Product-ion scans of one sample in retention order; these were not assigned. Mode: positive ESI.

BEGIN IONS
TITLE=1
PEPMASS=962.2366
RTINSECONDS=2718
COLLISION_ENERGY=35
944.0993 44
943.0598 25
923.6595 9
919.7849 11
918.6108 21
876.8953 10
872.4075 18
858.6428 100
498.0183 26
277.3006 11
END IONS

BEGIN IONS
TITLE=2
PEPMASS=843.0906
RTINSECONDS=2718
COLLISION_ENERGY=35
839.3727 32
834.7659 51
801.2851 100
781.7674 74
END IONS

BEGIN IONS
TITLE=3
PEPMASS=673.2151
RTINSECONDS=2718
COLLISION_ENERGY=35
655.4361 9
654.8089 100
653.9266 25
637.1518 38
633.2634 32
626.8269 9
618.8654 8
546.9454 31
329.2638 8
323.3237 19
END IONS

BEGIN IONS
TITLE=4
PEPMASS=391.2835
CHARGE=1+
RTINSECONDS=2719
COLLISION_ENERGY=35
375.4376 22
374.1115 22
279.9157 52
279.0181 73
259.1451 13
167.8340 23
166.9548 37
150.1475 28
148.9559 100
120.9413 18
END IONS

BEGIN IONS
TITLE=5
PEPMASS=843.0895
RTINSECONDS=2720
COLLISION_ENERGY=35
824.4484 19
807.2471 20
804.7830 45
799.9088 23
711.7341 100
658.7477 45
429.3914 37
END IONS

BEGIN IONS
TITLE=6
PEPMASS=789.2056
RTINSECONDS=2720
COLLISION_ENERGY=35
780.2144 25
757.9335 100
742.6319 10
732.9815 23
717.7565 24
690.8533 12
687.8881 17
574.9866 6
560.7855 15
END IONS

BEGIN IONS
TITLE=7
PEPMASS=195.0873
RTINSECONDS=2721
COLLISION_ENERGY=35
177.0596 16
153.8587 10
150.8731 5
138.0533 100
132.9658 13
109.9344 3
88.9450 5
END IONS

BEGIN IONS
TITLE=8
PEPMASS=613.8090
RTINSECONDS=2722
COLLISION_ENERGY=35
568.2638 35
541.0986 64
510.4575 36
491.4342 100
481.4040 70
473.2175 56
400.1187 71
362.2452 98
END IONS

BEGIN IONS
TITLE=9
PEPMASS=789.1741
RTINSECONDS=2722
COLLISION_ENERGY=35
745.0378 100
743.0545 14
END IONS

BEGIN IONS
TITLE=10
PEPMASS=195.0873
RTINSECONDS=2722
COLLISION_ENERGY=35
177.0453 10
163.1500 4
153.9690 14
151.0376 7
138.0168 100
133.0474 22
88.9292 13
END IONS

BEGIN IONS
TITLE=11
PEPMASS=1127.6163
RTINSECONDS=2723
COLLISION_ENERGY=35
1110.1465 86
1103.6658 100
1091.1692 50
1023.1246 64
883.4371 96
END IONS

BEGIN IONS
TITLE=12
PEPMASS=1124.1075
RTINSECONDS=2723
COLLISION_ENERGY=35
678.5133 100
END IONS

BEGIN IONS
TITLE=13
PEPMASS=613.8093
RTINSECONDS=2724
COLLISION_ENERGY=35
599.3898 100
595.1027 22
581.9863 83
574.9506 14
566.7618 19
436.2891 22
426.3100 13
415.1868 15
413.1302 26
356.1008 24
END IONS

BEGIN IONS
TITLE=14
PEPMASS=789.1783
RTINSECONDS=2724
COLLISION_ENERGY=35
771.0235 72
762.6932 31
751.6353 100
736.7280 35
697.9464 100
688.5616 22
END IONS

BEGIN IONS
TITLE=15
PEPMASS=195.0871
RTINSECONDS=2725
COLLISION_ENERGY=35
177.1405 26
153.8431 9
151.0814 8
139.0076 7
137.9632 100
133.0806 11
109.9343 6
END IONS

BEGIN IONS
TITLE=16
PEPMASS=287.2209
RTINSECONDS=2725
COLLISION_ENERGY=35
269.1169 100
244.3001 16
242.8683 30
224.8954 13
222.8853 11
213.2383 14
196.2128 16
188.9171 10
187.1567 11
153.9156 20
END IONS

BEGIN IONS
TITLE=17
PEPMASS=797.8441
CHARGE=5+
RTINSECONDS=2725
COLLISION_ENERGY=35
1990.0846 100
1981.6339 31
1975.2931 4
1967.9886 15
1960.9965 24
1957.9774 5
1942.8992 8
1940.5017 9
1931.8917 14
1748.9109 14
END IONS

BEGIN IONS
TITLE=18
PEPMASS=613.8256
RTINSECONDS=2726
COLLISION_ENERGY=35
600.1700 36
598.9627 28
596.3256 100
594.9329 31
578.7734 28
527.2435 20
498.9029 18
407.2430 12
329.1479 41
242.9501 13
END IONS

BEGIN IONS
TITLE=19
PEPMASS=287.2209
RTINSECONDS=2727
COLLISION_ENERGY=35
270.9227 32
269.1814 100
246.0425 59
238.2386 40
199.2199 17
END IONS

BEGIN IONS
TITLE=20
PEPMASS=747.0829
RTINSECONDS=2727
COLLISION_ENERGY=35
728.9975 33
708.9692 17
703.3107 25
698.6824 24
685.9667 59
681.9451 42
610.0916 10
597.4269 100
314.3255 27
212.1605 10
END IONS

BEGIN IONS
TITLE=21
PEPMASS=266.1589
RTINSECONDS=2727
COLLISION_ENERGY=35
249.0193 43
248.0182 100
242.2447 12
230.9935 17
225.1504 51
154.0724 12
145.8794 11
129.9897 7
END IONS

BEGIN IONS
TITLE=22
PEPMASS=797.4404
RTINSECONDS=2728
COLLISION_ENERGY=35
766.8852 100
731.3159 12
701.7612 5
END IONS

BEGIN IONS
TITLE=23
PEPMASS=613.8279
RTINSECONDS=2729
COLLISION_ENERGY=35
601.2048 42
596.2834 44
584.6931 85
578.7338 33
551.3738 52
533.3688 55
482.0838 100
460.1073 45
229.2413 66
221.2805 92
END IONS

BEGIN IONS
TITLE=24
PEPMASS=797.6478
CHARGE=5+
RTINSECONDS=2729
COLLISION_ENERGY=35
1996.1624 34
1991.7504 79
1985.7467 30
1984.2814 19
1971.7333 27
1957.6102 100
1951.1591 54
1942.9215 18
1941.4747 31
1914.2927 22
END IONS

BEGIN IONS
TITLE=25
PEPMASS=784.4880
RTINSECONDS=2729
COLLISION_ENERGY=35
772.0347 34
767.3116 100
733.6820 23
713.0687 17
679.3869 10
661.4269 33
484.8696 4
353.1578 24
309.2590 7
END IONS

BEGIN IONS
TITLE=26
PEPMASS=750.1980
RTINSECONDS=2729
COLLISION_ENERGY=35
583.4203 100
575.6287 20
END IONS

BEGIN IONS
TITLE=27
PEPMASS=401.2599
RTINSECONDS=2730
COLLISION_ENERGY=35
392.6889 100
384.1907 20
383.1957 19
355.8887 4
334.0714 5
END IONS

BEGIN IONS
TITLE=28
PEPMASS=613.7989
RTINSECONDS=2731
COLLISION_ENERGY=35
601.7736 100
516.7549 44
264.1995 42
END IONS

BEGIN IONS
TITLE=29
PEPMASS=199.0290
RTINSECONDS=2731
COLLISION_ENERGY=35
181.1082 36
162.9272 9
157.8391 100
128.0406 9
120.8913 8
111.0031 14
107.0127 8
97.0394 20
95.0442 12
82.9870 13
END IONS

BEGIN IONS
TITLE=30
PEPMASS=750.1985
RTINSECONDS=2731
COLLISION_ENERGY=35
576.9359 100
END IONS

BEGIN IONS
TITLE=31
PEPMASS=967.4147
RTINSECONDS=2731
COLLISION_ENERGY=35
931.0229 43
445.9794 27
417.2380 100
END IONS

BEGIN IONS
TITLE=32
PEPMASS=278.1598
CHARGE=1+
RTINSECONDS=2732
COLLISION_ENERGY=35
260.8094 13
251.9897 6
237.1752 12
215.0631 4
204.8440 100
167.0157 5
149.0965 19
END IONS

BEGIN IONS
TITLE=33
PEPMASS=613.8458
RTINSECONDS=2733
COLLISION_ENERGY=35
607.3718 100
605.8801 37
525.0478 87
518.1294 25
504.1623 47
500.0372 79
478.7022 75
325.0471 40
242.1076 13
END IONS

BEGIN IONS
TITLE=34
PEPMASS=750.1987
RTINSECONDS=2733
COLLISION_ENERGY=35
733.7502 53
726.5770 100
703.8571 55
543.2625 46
482.8841 56
286.1085 90
END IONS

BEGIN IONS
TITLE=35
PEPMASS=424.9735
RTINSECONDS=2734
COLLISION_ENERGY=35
415.0747 30
407.1888 100
379.1450 7
365.4432 44
324.9868 4
323.0394 7
283.1872 17
224.9263 6
178.7904 8
END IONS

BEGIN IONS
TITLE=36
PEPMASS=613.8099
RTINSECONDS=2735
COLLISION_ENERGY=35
607.3002 16
569.2791 96
567.7833 42
554.6645 40
551.1716 30
521.3676 100
356.1465 52
321.1177 64
213.0128 52
END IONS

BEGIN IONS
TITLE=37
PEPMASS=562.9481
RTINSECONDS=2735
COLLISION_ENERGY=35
544.8190 38
530.8252 100
473.7690 26
END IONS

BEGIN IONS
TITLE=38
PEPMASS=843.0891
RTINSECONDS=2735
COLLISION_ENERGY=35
649.1646 43
299.7904 100
END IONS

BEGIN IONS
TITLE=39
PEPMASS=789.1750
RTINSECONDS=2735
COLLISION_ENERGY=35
742.7505 19
734.0534 100
729.9158 31
718.5007 34
681.0967 43
561.1675 34
END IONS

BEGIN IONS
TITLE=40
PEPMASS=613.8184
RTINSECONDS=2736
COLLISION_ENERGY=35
574.0928 100
425.5307 67
END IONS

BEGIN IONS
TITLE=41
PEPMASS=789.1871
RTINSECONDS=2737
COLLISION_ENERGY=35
771.3520 100
730.8454 35
657.8898 65
513.0367 66
END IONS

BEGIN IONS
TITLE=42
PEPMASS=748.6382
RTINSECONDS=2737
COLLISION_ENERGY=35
732.0681 100
END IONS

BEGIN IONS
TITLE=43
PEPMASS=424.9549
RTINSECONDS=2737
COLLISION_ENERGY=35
407.3354 100
405.9488 10
365.6752 15
347.3599 5
323.1025 12
319.3182 33
282.1264 10
274.9764 5
236.2062 11
203.0985 6
END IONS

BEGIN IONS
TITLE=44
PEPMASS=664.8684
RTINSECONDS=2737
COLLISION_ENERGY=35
650.6750 40
648.0151 13
647.1689 34
621.2731 34
613.6124 67
599.2369 100
491.9520 18
470.4443 32
460.8631 88
END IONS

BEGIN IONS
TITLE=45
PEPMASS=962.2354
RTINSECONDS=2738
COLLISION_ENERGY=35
842.5323 100
648.8758 24
299.0290 67
END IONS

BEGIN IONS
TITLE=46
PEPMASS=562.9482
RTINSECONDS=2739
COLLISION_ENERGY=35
545.5217 32
544.1299 26
525.9023 32
522.1006 36
517.0672 33
501.1582 66
487.1279 100
341.3423 15
END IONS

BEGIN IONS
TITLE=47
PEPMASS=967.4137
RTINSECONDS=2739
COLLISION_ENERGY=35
752.9826 21
750.6137 24
677.8294 100
408.5527 40
END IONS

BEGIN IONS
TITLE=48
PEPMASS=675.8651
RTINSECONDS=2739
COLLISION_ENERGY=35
658.2083 8
651.8643 38
643.2003 100
617.3486 62
596.6685 26
567.5281 24
406.7009 9
288.3533 10
END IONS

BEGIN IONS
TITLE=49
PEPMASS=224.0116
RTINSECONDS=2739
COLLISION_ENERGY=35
207.1440 26
202.9935 11
193.1411 4
182.9229 100
180.1190 9
END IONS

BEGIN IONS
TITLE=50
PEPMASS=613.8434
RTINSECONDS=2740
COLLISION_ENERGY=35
599.8512 33
598.9402 100
595.6959 17
569.8821 18
559.0208 76
557.9244 37
550.0589 50
515.3868 64
397.3371 9
END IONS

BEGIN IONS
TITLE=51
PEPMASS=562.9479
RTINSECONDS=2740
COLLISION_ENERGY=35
554.0213 40
544.9866 100
527.1566 9
517.3605 9
513.5355 26
504.2587 16
495.2231 11
476.8085 21
429.4092 19
329.2968 16
END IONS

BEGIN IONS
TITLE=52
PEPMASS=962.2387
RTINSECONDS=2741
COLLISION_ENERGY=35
944.5413 34
923.7095 62
781.8931 93
615.4102 100
END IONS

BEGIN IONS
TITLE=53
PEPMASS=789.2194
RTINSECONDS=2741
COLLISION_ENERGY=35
753.1505 31
739.3144 100
726.4980 21
692.9766 91
676.1723 34
503.8591 29
END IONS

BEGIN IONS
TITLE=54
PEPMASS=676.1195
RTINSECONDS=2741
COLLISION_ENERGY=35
666.4554 12
659.1869 10
658.0292 12
654.3818 36
643.0674 100
605.9857 7
594.4821 10
580.2061 9
460.4274 13
452.0591 7
END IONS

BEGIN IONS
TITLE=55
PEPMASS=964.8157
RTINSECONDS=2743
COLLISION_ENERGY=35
718.4630 100
613.6158 100
END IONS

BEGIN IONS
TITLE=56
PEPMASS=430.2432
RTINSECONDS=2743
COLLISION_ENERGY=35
412.4598 22
394.4416 4
371.8783 5
355.2873 4
298.0926 8
255.2307 6
242.1117 7
216.1244 100
184.8831 12
159.1839 4
END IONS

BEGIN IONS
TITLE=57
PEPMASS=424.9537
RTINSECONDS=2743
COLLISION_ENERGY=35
407.2971 100
379.1426 83
360.7974 43
328.1600 45
314.1755 92
215.2194 62
END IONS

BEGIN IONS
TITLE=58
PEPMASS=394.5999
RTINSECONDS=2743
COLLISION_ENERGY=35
385.2944 19
377.1941 100
376.0397 20
352.2004 20
339.1318 21
323.2234 38
231.1327 35
218.9953 39
209.0326 28
199.1149 22
END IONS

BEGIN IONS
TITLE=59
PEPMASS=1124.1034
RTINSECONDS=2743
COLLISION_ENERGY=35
1079.8192 40
992.1423 100
891.8718 11
778.5176 12
END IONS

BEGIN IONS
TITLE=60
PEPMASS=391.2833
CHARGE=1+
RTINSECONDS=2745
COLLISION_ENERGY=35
374.8587 77
357.1811 28
351.1213 29
325.1537 16
279.9661 51
279.0396 24
260.8431 35
166.8418 55
149.9528 36
148.8943 100
END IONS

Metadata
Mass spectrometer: LTQ-FT (Thermo Fisher Scientific)
Sample: a blank or control run
Dataset: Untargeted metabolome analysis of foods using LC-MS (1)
